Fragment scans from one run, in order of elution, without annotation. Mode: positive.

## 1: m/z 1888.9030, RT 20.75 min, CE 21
  160.664  884
  171.222  887
  177.392  843
  221.084  999
  263.912  808
  266.500  969
  289.584  805
  306.107  944
  342.083  890
  634.699  893

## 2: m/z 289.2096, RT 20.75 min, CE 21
  62.659  104
  85.020  116
  88.112  999
  157.928  103

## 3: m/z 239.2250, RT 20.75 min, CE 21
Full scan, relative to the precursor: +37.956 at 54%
  102.128  999
  109.048  71

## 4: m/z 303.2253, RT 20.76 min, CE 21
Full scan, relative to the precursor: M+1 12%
  102.128  999
  205.131  86
  262.959  83

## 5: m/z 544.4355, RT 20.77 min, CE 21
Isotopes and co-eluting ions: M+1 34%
  121.104  501
  172.879  537
  184.232  529
  221.927  596
  227.084  999
  473.505  492

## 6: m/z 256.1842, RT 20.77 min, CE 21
  194.009  41
  256.184  999

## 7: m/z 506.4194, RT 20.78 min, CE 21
  99.058  692
  102.128  670
  116.107  999
  120.848  625
  173.089  697

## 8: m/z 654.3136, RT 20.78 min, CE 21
  77.007  163
  88.112  999
  146.845  157
  213.102  171
  284.787  183
  328.967  164
  437.710  163
  455.149  184
  502.152  201
  535.022  212
  637.821  201

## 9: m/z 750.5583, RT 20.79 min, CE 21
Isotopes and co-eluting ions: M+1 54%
  88.112  999
  750.558  539

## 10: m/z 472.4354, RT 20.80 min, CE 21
  52.937  420
  63.919  381
  78.909  430
  83.097  418
  95.009  418
  102.128  999
  129.152  413
  153.924  372
  181.192  439
  217.069  480
  260.797  389
  278.090  422
  403.153  424

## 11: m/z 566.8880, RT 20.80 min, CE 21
  71.910  453
  88.112  571
  102.128  634
  147.043  450
  158.964  617
  281.295  618
  282.279  923
  283.283  696
  299.306  715
  300.309  624
  309.328  612
  310.311  979
  310.331  791
  311.314  999
  328.341  626
  390.692  440
  430.914  447
  541.945  432

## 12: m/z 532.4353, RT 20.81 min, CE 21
  56.904  334
  68.963  283
  84.074  328
  142.123  999
  422.050  300

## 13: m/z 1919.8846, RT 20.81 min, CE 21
  161.032  888
  252.469  768
  293.372  900
  458.226  999
  594.739  853
  680.157  856
  788.654  862
  861.962  862
  1317.315  890
  1443.047  871
  1632.019  941

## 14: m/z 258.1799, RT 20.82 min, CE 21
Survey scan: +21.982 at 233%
  129.055  30
  180.856  31
  196.005  54
  258.179  999

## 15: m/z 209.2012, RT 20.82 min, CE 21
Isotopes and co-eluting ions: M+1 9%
  149.023  42
  167.034  8
  209.201  999

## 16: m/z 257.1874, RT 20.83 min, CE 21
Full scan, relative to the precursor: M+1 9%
  86.051  8
  107.067  10
  159.815  8
  195.013  13
  257.188  999

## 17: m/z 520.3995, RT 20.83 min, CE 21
  87.082  850
  133.827  878
  139.128  999
  145.145  931
  250.185  900
  400.123  873
  433.154  948

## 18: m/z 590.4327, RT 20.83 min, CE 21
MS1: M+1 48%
  102.128  999
  313.908  124
  330.846  177
  590.433  235

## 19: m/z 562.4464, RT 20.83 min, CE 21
  74.097  280
  88.112  999
  191.947  238
  416.740  247

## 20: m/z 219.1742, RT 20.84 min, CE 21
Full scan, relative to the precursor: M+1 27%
  177.090  36
  219.174  999

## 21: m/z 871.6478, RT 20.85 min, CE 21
  135.893  113
  154.144  107
  209.201  999
  221.227  101
  265.837  111
  353.219  112
  377.354  110
  521.603  110
  789.791  106

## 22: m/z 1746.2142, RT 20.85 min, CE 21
  283.850  803
  485.862  931
  733.633  711
  837.959  999
  907.591  907

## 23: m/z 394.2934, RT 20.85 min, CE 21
  77.900  467
  135.886  414
  142.173  434
  149.023  601
  150.027  641
  151.028  465
  209.117  999

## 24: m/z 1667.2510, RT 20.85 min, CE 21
  215.116  846
  253.325  834
  311.437  755
  350.592  999
  513.283  930
  531.723  788
  737.518  895
  810.163  807
  945.821  925
  1037.562  848
  1220.521  865
  1510.695  896

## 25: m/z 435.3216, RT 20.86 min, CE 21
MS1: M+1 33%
  107.085  361
  112.036  318
  381.234  285
  435.325  999

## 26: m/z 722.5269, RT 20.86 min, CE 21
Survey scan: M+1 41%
  88.874  22
  202.090  39
  324.284  25
  364.449  23
  495.268  114
  551.328  222
  607.391  335
  663.453  369
  669.806  23
  722.527  999

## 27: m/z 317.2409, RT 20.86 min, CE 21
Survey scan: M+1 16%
  70.070  112
  102.128  999
  169.104  111
  179.116  94
  215.830  87
  229.104  109
  273.705  99
  300.274  93

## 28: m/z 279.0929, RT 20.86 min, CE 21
  57.070  47
  71.086  93
  149.023  999
  167.034  389
  191.070  10
  209.081  12
  279.093  142

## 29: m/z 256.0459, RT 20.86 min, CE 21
  125.107  83
  194.009  597
  256.046  999

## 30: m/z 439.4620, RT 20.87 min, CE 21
  50.101  683
  68.501  791
  69.684  744
  73.801  899
  77.329  734
  91.088  999
  95.023  761
  95.037  654
  105.256  678
  109.772  765
  113.381  691
  129.341  794
  139.599  868
  171.284  808
  368.645  801

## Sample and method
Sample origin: Homo sapiens; human cytomegalovirus
Mass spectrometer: Thermo Orbitrap Exploris 240
Strain: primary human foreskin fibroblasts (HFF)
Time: 72 hours post infection
Material: cultured primary fibroblast cells
Treatment: HCMV infection with vehicle (water)
Method: positive mode, reversed phase C18
Sample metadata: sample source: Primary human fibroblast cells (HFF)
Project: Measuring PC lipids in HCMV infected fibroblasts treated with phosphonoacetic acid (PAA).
